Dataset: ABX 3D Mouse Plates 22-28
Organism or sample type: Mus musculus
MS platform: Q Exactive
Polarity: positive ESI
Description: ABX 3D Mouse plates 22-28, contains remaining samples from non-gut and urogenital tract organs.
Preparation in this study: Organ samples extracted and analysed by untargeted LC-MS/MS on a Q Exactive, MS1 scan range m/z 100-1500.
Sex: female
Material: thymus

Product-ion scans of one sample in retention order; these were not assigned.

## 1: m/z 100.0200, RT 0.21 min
mass_to_charge <- c(82.014, 58.998, 59.941, 77.009, 58.933, 59.931, 58.954, 88.004, 83.015, 95.019, 59.999, 57.935, 72.937, 75.936, 89.002)
rel_int <- c(1000, 613, 522, 345, 192, 96, 95, 91, 68, 63, 45, 45, 44, 39, 38)

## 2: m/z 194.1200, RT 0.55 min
mass_to_charge <- c(194.117, 135.044, 58.066, 188.924, 170.914, 136.047, 107.049)
rel_int <- c(1000, 557, 167, 166, 74, 24, 17)

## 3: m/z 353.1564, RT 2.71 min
mass_to_charge <- c(353.158, 335.145, 143.038, 178.824, 302.129, 216.240, 86.096)
rel_int <- c(1000, 124, 57, 56, 55, 52, 52)

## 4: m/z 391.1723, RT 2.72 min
mass_to_charge <- c(391.175, 152.070, 110.071, 70.065, 180.067, 84.081, 129.102, 256.765, 193.155, 72.081, 193.892, 198.811, 86.096, 79.986)
rel_int <- c(1000, 157, 137, 106, 105, 87, 82, 75, 73, 70, 67, 65, 63, 54)

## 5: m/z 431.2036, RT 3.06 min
mass_to_charge <- c(431.203, 70.065, 86.096, 129.102, 411.181, 296.086, 117.070, 73.029, 59.995, 155.006, 59.999)
rel_int <- c(1000, 119, 109, 72, 59, 57, 51, 51, 50, 48, 46)

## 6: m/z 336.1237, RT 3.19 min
mass_to_charge <- c(336.122, 130.978, 232.169)
rel_int <- c(1000, 123, 72)

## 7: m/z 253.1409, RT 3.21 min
mass_to_charge <- c(253.141, 180.066, 186.071)
rel_int <- c(1000, 238, 68)

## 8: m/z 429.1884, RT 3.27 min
mass_to_charge <- c(429.188, 123.081, 184.032, 162.099, 65.032)
rel_int <- c(1000, 149, 43, 40, 35)

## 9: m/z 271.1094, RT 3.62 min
mass_to_charge <- c(225.123, 181.133, 271.112, 84.960)
rel_int <- c(1000, 487, 160, 80)

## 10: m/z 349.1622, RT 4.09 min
mass_to_charge <- c(349.162, 95.086, 331.152, 155.107, 107.049, 99.081, 105.035)
rel_int <- c(1000, 218, 95, 94, 71, 62, 55)

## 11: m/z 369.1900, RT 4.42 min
mass_to_charge <- c(369.192, 229.075, 269.105, 351.183, 333.174, 247.086, 276.204, 177.917, 58.930, 78.992, 108.898)
rel_int <- c(1000, 409, 247, 245, 201, 88, 66, 54, 52, 49, 45)

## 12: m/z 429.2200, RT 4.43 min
mass_to_charge <- c(149.050, 111.028, 210.094, 147.085, 137.014)
rel_int <- c(1000, 981, 971, 944, 895)
